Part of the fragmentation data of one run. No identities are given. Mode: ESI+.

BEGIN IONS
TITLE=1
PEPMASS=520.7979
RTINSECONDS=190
393.207 18
501.289 78
509.802 55
510.302 54
512.281 100
512.784 63
513.281 24
513.784 23
518.320 26
518.816 21
END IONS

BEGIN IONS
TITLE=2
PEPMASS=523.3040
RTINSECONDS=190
305.154 21
393.208 17
437.237 15
512.279 100
512.780 40
513.281 17
513.793 20
520.262 29
520.789 64
521.292 30
END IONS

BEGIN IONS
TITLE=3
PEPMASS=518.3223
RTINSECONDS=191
217.101 18
261.126 13
501.293 31
501.784 14
509.802 63
510.306 34
512.280 100
512.782 39
513.283 11
518.317 38
END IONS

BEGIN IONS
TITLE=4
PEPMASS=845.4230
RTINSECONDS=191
165.017 9
223.118 10
373.939 9
409.148 10
523.777 9
550.230 9
593.744 9
704.837 9
782.455 9
845.413 100
END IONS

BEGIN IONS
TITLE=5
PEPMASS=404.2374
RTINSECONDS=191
133.085 32
177.111 13
188.102 12
263.148 14
384.234 15
392.746 18
393.249 16
395.225 100
395.727 42
404.233 46
END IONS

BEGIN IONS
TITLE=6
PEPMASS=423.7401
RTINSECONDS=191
133.085 17
404.231 17
404.732 23
412.743 28
413.246 25
415.224 100
415.724 33
416.224 9
421.256 8
423.735 29
END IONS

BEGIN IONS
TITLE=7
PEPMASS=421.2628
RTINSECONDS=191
133.086 15
263.145 9
404.229 56
404.732 21
412.745 79
413.246 30
413.745 8
415.223 100
415.727 22
421.259 32
END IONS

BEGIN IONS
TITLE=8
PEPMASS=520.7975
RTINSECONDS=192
133.086 23
501.282 23
501.787 19
509.802 36
510.303 24
512.277 100
512.781 54
513.284 17
518.824 18
520.793 56
END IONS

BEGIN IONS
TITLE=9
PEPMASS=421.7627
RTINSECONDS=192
230.111 13
233.062 13
404.230 33
404.732 23
412.743 84
413.247 43
413.740 14
415.223 100
415.723 79
421.758 16
END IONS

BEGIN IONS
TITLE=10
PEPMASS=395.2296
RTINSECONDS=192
133.085 62
177.110 32
188.101 24
210.115 27
221.136 27
384.234 75
384.736 49
392.746 36
393.249 26
395.225 100
END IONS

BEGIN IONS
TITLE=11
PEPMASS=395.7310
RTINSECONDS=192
133.085 100
177.111 66
210.114 79
232.130 48
243.151 40
254.140 39
384.233 59
384.735 91
393.248 49
395.728 85
END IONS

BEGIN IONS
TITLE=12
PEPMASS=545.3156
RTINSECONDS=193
133.085 19
177.111 19
305.155 23
534.294 86
534.795 81
535.297 33
542.276 42
542.805 100
543.306 77
543.808 24
END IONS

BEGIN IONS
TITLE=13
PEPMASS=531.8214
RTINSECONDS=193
111.039 8
133.085 12
283.176 10
393.212 8
478.790 12
481.262 7
523.302 65
523.808 43
524.304 8
531.819 100
END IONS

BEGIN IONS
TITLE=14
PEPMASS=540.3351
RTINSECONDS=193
133.084 14
349.181 15
437.233 13
523.301 22
531.815 46
532.318 45
532.820 15
534.294 100
534.793 50
540.329 58
END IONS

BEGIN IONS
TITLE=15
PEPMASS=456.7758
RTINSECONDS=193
241.134 22
274.136 22
426.747 22
445.220 25
445.726 24
446.223 22
448.253 42
448.758 52
455.237 25
456.771 100
END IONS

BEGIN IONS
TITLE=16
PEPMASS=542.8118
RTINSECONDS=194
133.084 21
523.301 27
531.814 51
532.317 26
532.817 21
534.294 83
534.797 50
540.326 34
540.831 40
542.804 100
END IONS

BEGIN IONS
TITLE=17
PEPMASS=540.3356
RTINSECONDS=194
393.208 21
523.300 33
523.810 26
531.816 100
532.322 54
533.318 17
534.294 83
534.794 75
535.297 31
540.332 75
END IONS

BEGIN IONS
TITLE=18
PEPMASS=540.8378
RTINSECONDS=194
133.087 15
393.210 15
523.302 18
523.807 15
531.813 68
532.316 32
534.294 100
534.798 35
535.302 15
540.832 25
END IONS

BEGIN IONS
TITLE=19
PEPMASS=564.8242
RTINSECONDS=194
133.087 34
305.155 16
545.314 16
553.830 54
554.330 34
556.309 100
556.809 70
562.341 33
562.845 22
564.818 79
END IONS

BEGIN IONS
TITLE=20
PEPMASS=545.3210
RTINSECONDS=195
133.085 13
181.048 37
182.051 7
185.079 8
343.102 20
534.294 14
534.797 13
542.806 10
543.310 10
545.316 100
END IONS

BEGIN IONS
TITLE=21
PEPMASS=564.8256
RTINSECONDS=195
133.084 18
349.180 17
545.319 20
553.831 43
554.331 32
556.308 63
556.808 39
562.343 35
562.843 23
564.818 100
END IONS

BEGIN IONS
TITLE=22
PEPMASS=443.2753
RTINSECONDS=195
133.085 4
233.077 100
234.081 16
426.244 10
426.747 7
434.758 39
435.259 17
437.239 31
437.737 15
443.273 13
END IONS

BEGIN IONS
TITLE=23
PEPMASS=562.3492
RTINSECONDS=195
437.235 13
545.315 37
545.817 21
553.828 100
554.331 62
554.827 20
556.305 91
556.808 47
557.310 25
562.344 79
END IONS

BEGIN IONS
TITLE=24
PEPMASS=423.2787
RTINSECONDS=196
133.084 20
149.058 13
177.111 12
406.247 38
406.751 16
414.761 88
415.264 42
417.238 100
417.738 29
423.274 32
END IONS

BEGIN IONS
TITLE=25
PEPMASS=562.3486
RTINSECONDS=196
133.085 17
545.315 24
545.816 21
553.830 96
554.331 47
554.831 19
556.307 100
556.811 36
557.315 24
562.342 78
END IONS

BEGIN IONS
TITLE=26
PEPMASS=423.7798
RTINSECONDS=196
133.084 36
188.100 20
406.247 36
406.748 41
414.762 81
415.260 64
417.239 100
417.740 47
418.245 19
423.774 20
END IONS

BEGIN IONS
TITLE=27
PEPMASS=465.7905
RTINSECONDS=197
133.085 14
177.111 11
448.257 22
448.760 17
456.771 99
457.274 49
457.772 22
459.248 100
459.751 48
465.786 25
END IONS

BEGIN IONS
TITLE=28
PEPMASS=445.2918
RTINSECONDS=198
133.084 15
221.138 13
428.259 27
428.758 12
436.775 100
437.276 36
437.776 13
439.252 73
439.752 32
445.288 41
END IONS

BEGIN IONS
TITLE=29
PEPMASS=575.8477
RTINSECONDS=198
133.085 15
177.111 4
261.128 5
393.211 5
437.230 5
567.330 34
567.828 19
568.333 9
574.293 4
575.843 100
END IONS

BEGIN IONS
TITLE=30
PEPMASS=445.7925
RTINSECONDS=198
133.084 21
177.110 12
188.100 11
428.260 33
436.773 100
437.276 49
437.774 20
439.253 87
439.753 36
445.786 24
END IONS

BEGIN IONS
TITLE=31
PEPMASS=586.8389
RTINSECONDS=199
133.085 45
177.109 13
287.144 14
575.843 33
576.343 29
578.320 34
578.820 27
584.356 39
584.858 43
586.832 100
END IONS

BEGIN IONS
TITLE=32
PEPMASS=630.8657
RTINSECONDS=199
133.086 14
437.236 11
619.867 16
620.371 15
620.872 11
622.344 28
622.852 25
628.384 44
628.883 30
630.859 100
END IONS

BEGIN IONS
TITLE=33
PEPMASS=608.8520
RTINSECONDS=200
133.085 17
349.184 10
437.236 10
597.855 26
598.359 16
600.333 40
600.834 22
606.369 35
606.869 34
608.845 100
END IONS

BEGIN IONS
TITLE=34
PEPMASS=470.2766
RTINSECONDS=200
133.085 39
177.111 32
450.272 22
458.787 45
459.287 41
459.793 21
461.264 88
461.767 51
467.302 29
470.275 100
END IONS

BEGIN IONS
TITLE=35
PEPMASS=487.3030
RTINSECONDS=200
133.084 21
470.267 24
478.785 100
479.288 65
479.782 22
481.261 59
481.765 36
482.264 13
485.236 16
487.297 72
END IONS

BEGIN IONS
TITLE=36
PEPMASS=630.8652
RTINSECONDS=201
133.084 31
327.200 15
611.353 15
619.867 44
620.368 26
622.345 31
622.849 39
628.384 40
628.881 44
630.858 100
END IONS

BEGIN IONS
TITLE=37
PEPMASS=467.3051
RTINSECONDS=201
133.085 33
177.110 24
450.276 29
456.766 16
458.788 100
459.250 15
459.287 54
461.264 53
461.765 47
467.301 90
END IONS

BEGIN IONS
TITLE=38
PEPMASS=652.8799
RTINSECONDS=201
133.086 13
437.234 10
481.258 9
641.878 19
642.385 13
644.360 12
644.860 16
650.395 47
650.893 34
652.871 100
END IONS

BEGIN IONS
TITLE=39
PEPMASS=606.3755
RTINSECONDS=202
133.084 48
177.111 25
437.233 21
525.287 23
569.311 14
589.340 22
597.854 100
598.357 44
600.334 66
600.836 31
END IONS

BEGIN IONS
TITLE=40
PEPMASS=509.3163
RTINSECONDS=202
133.085 22
177.109 12
479.246 9
481.258 10
500.797 80
501.298 44
501.797 11
503.276 54
503.776 31
509.310 100
END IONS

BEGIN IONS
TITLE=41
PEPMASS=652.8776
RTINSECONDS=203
133.085 36
177.112 14
283.173 9
641.883 21
642.386 20
644.359 19
644.862 20
650.396 54
650.898 27
652.872 100
END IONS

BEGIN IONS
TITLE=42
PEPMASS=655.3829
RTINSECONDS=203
111.042 12
133.084 36
177.111 12
327.201 12
644.362 36
644.857 16
652.344 32
652.870 100
653.375 78
653.877 41
END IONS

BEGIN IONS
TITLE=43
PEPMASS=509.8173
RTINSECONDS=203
133.085 21
492.290 20
500.798 100
501.299 47
501.798 20
503.277 68
503.776 26
504.276 20
507.298 19
509.817 80
END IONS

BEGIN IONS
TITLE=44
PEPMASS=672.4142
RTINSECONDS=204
133.084 24
177.110 12
349.185 14
437.234 20
481.262 16
525.287 16
663.891 33
664.408 32
666.376 24
672.410 100
END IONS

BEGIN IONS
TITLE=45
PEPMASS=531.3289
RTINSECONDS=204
133.085 15
177.110 16
481.263 10
514.297 10
522.809 68
523.309 38
523.821 12
525.288 47
525.789 16
531.324 100
END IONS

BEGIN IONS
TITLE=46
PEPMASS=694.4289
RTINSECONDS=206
133.085 30
261.129 11
481.263 22
525.286 14
685.910 27
686.409 18
688.388 16
688.884 12
689.387 11
694.421 100
END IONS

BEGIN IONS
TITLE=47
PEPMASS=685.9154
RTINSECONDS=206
111.043 10
133.085 28
177.110 14
437.242 9
481.258 9
682.344 9
682.867 21
683.362 23
683.881 22
685.909 100
END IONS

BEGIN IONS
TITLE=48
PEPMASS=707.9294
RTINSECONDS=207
133.084 25
181.048 16
343.102 10
677.362 15
699.411 10
699.912 11
704.882 8
705.382 8
705.888 8
707.921 100
END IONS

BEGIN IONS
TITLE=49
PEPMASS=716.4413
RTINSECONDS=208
133.085 26
177.111 12
181.049 7
393.208 11
437.237 7
481.262 10
569.314 9
673.243 7
707.915 12
716.434 100
END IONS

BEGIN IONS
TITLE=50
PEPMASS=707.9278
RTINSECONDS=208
133.086 13
155.068 7
349.183 7
696.877 8
699.407 8
704.358 16
704.884 20
705.388 22
705.891 14
707.921 100
END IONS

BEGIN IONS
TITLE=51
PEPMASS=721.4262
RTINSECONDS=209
133.086 20
393.207 9
437.237 6
481.262 8
710.404 13
710.904 11
718.381 20
718.911 100
719.412 67
719.914 35
END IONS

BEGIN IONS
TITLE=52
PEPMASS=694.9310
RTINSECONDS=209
133.085 39
177.111 13
437.235 19
481.258 18
525.285 16
685.905 24
686.410 22
688.387 13
688.888 16
694.923 100
END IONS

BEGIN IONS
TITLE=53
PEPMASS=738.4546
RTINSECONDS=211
133.085 29
177.111 10
393.209 9
437.235 9
481.261 15
525.286 9
729.933 14
730.435 9
732.409 11
738.448 100
END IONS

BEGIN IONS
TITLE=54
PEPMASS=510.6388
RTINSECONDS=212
133.085 100
177.112 40
239.148 34
327.200 33
371.226 35
415.251 30
501.969 35
503.286 62
507.305 48
508.957 68
END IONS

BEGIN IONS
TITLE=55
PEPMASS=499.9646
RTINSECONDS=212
133.084 97
437.232 38
481.264 35
488.943 45
493.930 37
494.282 65
494.952 45
495.941 100
496.273 86
496.607 33
END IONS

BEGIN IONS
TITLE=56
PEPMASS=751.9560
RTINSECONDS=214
133.084 16
177.112 13
305.155 4
437.234 6
481.262 7
525.289 5
569.312 5
743.439 5
743.947 5
751.947 100
END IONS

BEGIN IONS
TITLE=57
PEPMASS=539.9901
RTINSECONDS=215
133.084 48
177.111 28
221.137 24
239.148 29
327.201 27
371.227 33
415.253 31
536.994 29
538.313 40
539.982 100
END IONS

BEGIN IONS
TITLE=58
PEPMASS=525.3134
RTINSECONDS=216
133.085 48
177.111 30
221.137 20
283.173 18
327.201 16
415.251 16
459.279 21
517.960 17
523.637 21
525.307 100
END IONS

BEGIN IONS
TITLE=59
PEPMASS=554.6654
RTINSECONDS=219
133.085 55
177.112 23
283.174 16
327.201 14
415.253 17
459.280 18
545.992 12
551.333 16
552.987 22
554.661 100
END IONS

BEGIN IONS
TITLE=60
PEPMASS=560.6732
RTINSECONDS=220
133.085 59
371.225 19
481.260 23
552.984 43
553.323 23
554.656 66
554.992 48
555.320 25
558.666 40
560.666 100
END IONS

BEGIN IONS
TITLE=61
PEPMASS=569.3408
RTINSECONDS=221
133.085 32
177.111 22
239.146 13
371.228 14
459.278 13
562.314 15
566.010 14
566.677 15
567.662 30
569.334 100
END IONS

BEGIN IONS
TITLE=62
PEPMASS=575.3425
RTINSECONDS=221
133.086 46
177.111 32
525.285 21
567.661 32
567.996 35
569.322 40
570.000 28
573.335 44
573.668 22
575.339 100
END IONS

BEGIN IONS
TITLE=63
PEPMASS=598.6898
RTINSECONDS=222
133.084 73
177.112 30
591.338 40
595.363 100
595.697 67
596.039 83
596.358 38
596.663 42
597.010 99
598.684 63
END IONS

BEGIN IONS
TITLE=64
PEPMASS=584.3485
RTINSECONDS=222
133.085 45
177.110 33
437.236 16
503.306 15
580.691 22
581.021 26
581.347 16
582.338 55
582.673 47
584.346 100
END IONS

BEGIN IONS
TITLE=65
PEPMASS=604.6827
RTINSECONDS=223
133.084 31
525.287 40
595.356 24
597.012 55
597.354 35
597.681 25
599.005 23
602.688 100
603.024 81
604.682 91
END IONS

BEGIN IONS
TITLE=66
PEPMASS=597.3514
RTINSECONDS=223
133.083 97
177.110 51
309.192 24
415.252 24
589.690 32
590.018 45
592.329 25
595.362 77
595.693 65
597.346 100
END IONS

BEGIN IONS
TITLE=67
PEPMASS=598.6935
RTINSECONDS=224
133.085 100
177.110 80
221.135 49
283.177 41
327.199 33
459.276 51
595.359 74
595.691 46
596.351 46
597.010 68
END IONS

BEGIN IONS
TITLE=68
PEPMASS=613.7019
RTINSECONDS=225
133.084 35
239.148 17
525.295 18
610.040 19
610.372 28
610.701 25
611.344 27
611.690 44
612.021 45
613.696 100
END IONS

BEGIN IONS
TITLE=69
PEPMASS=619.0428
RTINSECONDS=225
133.084 69
177.111 70
481.260 59
569.309 66
604.369 52
611.689 78
612.034 93
616.051 92
616.337 76
617.366 100
END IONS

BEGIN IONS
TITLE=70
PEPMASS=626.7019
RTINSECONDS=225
133.084 88
177.112 32
239.147 38
243.140 32
349.190 32
619.396 48
619.716 32
624.717 87
625.049 40
626.701 100
END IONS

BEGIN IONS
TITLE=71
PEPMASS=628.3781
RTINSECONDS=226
133.084 39
177.110 20
209.078 74
265.161 18
481.256 18
525.288 20
624.712 23
626.368 30
626.703 39
628.370 100
END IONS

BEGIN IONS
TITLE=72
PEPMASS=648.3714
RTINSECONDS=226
133.085 33
337.102 38
481.254 32
639.720 33
641.374 42
645.064 37
645.397 30
645.729 36
646.714 100
648.367 74
END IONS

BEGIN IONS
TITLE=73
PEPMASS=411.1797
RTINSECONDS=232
136.052 4
141.087 4
167.022 4
217.082 100
218.086 21
232.079 4
233.101 4
311.120 10
372.092 4
411.181 4
END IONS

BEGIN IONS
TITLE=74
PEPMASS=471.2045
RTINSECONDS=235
157.065 9
167.066 11
229.080 8
261.106 10
267.102 9
309.147 100
310.152 32
311.151 12
451.164 8
469.252 9
END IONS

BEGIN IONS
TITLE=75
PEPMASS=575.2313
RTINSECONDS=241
150.083 9
261.110 48
335.185 13
337.104 100
338.106 27
339.105 13
419.244 10
463.262 9
490.088 10
492.314 11
END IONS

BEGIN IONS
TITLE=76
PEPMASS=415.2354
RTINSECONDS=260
125.095 8
171.100 17
181.049 7
189.112 21
227.126 43
228.130 7
245.137 7
395.248 7
397.219 16
415.232 100
END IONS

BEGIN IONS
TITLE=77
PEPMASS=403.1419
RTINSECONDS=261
220.102 8
229.138 10
257.079 9
278.125 11
327.084 9
344.075 11
373.095 9
385.213 13
401.219 9
403.137 100
END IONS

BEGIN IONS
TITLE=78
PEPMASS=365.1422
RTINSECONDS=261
99.047 22
121.035 21
130.087 21
157.102 23
183.064 22
201.077 22
345.197 27
362.279 29
363.176 25
363.205 100
END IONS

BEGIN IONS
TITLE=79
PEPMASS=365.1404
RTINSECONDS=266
147.053 58
175.148 72
221.156 100
241.162 64
263.862 75
276.198 72
333.203 75
347.218 64
351.652 64
352.163 72
END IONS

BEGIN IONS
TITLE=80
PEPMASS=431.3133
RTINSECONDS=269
271.248 48
287.058 94
298.237 81
299.235 59
341.059 60
342.061 51
401.080 70
419.223 44
429.251 51
431.309 100
END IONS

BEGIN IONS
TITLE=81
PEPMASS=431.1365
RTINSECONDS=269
121.036 9
203.122 10
235.060 7
287.056 9
298.231 8
343.046 8
357.058 8
401.084 11
429.254 7
431.134 100
END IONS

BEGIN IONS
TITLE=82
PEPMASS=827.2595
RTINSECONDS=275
240.231 5
343.299 5
365.273 8
395.070 9
410.097 6
425.119 100
425.250 5
426.122 27
427.123 11
827.252 5
END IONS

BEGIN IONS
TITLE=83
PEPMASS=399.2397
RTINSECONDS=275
127.111 26
211.131 38
226.055 33
227.119 45
282.090 32
284.066 30
287.059 37
308.026 27
315.044 49
399.238 100
END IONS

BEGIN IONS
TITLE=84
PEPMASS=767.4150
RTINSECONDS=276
221.141 11
240.231 26
262.212 14
307.269 16
343.294 19
365.142 15
365.275 100
366.133 11
366.278 24
425.112 11
END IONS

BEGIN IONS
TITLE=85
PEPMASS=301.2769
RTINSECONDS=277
240.230 100
241.234 13
END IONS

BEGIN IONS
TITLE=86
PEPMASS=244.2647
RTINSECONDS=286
105.033 5
109.100 6
142.020 4
145.085 5
167.100 4
173.134 5
201.192 5
210.066 5
216.094 5
244.262 100
END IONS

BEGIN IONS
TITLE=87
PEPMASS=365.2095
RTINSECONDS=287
105.031 28
207.140 21
235.204 20
252.914 20
255.994 23
323.177 20
344.191 24
347.194 43
363.225 21
365.204 100
END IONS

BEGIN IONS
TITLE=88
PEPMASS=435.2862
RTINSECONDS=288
139.051 9
165.055 8
289.068 15
317.060 9
345.061 11
373.055 8
387.059 8
418.126 6
433.147 100
435.283 52
END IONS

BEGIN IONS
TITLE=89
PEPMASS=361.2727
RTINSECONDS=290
95.082 5
105.031 8
116.069 7
163.075 19
164.083 5
174.111 5
189.114 5
226.215 100
227.219 19
359.226 6
END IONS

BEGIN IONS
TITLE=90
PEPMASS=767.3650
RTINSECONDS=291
129.068 7
330.209 5
335.217 100
336.219 10
337.104 36
337.229 8
338.108 14
425.080 9
455.129 34
483.023 5
END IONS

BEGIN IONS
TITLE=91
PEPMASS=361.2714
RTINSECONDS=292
105.032 12
115.087 7
133.094 9
163.075 46
164.078 9
226.215 100
227.218 11
287.270 7
359.175 6
359.215 6
END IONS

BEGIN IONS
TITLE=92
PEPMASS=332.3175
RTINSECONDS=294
98.983 23
105.033 27
109.102 8
149.059 65
176.991 8
203.023 8
261.221 10
270.283 22
330.227 13
332.314 100
END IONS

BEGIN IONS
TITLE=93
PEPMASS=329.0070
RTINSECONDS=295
98.983 100
149.059 24
174.990 51
176.989 15
250.997 14
251.199 6
252.998 9
286.286 7
303.293 9
327.193 15
END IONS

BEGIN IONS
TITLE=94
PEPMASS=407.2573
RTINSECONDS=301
110.103 5
121.036 7
195.105 8
325.152 6
373.226 5
389.239 22
390.245 8
391.255 6
405.264 6
407.252 100
END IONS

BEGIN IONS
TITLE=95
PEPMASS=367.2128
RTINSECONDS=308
123.086 9
147.056 21
153.130 9
184.120 10
237.144 8
348.248 14
349.210 8
365.133 100
365.231 11
367.209 98
END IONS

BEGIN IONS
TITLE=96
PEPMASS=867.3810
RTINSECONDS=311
268.260 16
371.324 6
437.189 8
449.257 7
451.321 9
452.307 7
453.163 100
454.170 22
455.167 21
456.160 6
END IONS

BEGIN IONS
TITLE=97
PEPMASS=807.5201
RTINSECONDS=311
126.050 8
268.260 15
290.241 9
335.303 16
391.247 10
393.306 100
394.309 30
395.312 9
437.193 18
438.190 9
END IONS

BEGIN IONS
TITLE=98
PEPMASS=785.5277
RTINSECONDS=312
109.104 4
268.262 100
269.265 17
270.271 4
371.326 56
372.331 20
373.302 8
373.330 6
437.194 13
438.195 4
END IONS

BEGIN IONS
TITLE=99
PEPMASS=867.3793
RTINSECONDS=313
177.051 8
203.120 6
233.077 5
415.206 5
416.223 6
437.189 9
453.167 100
454.172 30
455.168 25
455.331 5
END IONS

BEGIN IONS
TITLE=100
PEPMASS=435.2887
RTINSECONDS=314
119.084 23
120.088 9
121.038 19
147.065 9
281.137 15
415.205 8
416.208 8
417.272 14
433.216 9
435.283 100
END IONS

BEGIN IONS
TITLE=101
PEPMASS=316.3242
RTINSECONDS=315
105.031 26
149.058 100
260.068 19
269.271 15
279.129 16
279.226 19
279.286 17
298.312 19
299.174 16
305.150 17
END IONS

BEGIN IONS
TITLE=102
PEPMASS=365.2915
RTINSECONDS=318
105.070 52
115.110 68
159.120 50
167.141 52
173.150 100
191.074 50
196.103 52
256.175 52
291.161 57
363.212 66
END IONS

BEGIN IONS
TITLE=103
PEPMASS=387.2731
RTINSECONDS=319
142.936 7
196.089 7
198.076 6
226.172 7
263.191 6
300.169 7
309.244 8
384.809 7
385.233 11
387.272 100
END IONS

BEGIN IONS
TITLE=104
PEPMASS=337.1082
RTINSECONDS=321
117.052 19
131.084 20
241.165 18
243.161 16
261.185 17
267.859 23
277.130 21
321.207 16
335.130 16
335.219 100
END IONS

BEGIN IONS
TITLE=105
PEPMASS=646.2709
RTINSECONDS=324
105.033 8
149.059 54
150.063 4
315.122 20
316.124 5
332.148 5
337.104 100
END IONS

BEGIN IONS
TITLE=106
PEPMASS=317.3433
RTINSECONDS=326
95.968 3
105.033 30
106.034 7
143.081 3
149.059 100
150.060 14
151.059 3
172.078 3
225.037 3
231.169 4
END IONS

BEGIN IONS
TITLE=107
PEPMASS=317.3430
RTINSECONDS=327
97.062 3
105.032 24
106.087 3
149.059 100
150.061 10
176.039 3
235.203 4
259.203 4
279.229 3
306.120 4
END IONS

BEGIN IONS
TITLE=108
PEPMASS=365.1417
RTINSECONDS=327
94.075 75
125.059 66
177.125 69
181.119 72
197.137 72
245.224 84
267.160 66
290.683 69
323.163 100
341.118 91
END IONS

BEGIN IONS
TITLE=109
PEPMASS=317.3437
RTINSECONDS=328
105.032 32
109.099 5
149.058 100
150.060 18
151.114 6
165.128 8
179.138 5
245.232 9
253.255 5
263.233 8
END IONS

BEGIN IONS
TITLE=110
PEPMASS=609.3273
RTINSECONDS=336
183.171 9
267.154 11
268.156 10
310.151 9
311.122 18
373.232 10
439.268 11
606.385 16
607.396 30
609.320 100
END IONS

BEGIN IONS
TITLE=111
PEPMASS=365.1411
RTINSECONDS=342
105.072 68
137.097 63
155.031 58
161.981 58
189.019 68
199.021 58
201.169 66
252.115 61
363.185 100
363.233 68
END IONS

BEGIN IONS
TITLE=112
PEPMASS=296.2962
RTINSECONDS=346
105.072 21
169.030 21
176.158 27
181.127 21
183.139 21
209.162 21
239.231 27
257.247 100
271.105 26
294.209 23
END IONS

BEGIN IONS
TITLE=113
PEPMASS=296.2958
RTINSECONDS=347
95.082 10
107.084 8
116.058 9
119.080 10
204.175 9
231.020 10
257.245 17
275.256 15
294.206 15
296.292 100
END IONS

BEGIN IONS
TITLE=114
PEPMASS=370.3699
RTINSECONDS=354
107.084 5
120.100 7
141.048 5
191.113 6
268.987 5
279.234 5
335.225 5
353.258 7
368.238 8
370.366 100
END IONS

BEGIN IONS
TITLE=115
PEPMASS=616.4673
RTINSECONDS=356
117.091 13
133.086 17
177.113 10
221.138 16
229.215 10
265.165 14
273.236 13
599.435 32
600.441 18
616.463 100
END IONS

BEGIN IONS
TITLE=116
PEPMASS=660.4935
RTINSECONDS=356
133.086 11
177.111 8
221.133 7
365.135 22
366.143 6
503.302 7
643.465 15
644.470 9
654.973 8
660.487 100
END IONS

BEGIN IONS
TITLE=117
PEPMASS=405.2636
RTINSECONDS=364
105.036 12
105.074 8
163.073 15
177.114 6
243.062 7
269.120 6
276.165 7
286.213 7
365.130 24
405.260 100
END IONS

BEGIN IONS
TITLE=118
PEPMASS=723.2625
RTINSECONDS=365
131.073 3
175.106 4
234.146 3
243.148 3
244.085 3
365.136 5
381.108 100
382.110 31
383.105 9
721.476 12
END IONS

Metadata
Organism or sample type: Homo sapiens
MS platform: maXis
Study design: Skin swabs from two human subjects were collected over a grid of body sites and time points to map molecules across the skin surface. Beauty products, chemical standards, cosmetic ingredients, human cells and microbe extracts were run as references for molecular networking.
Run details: material: skin swab
Data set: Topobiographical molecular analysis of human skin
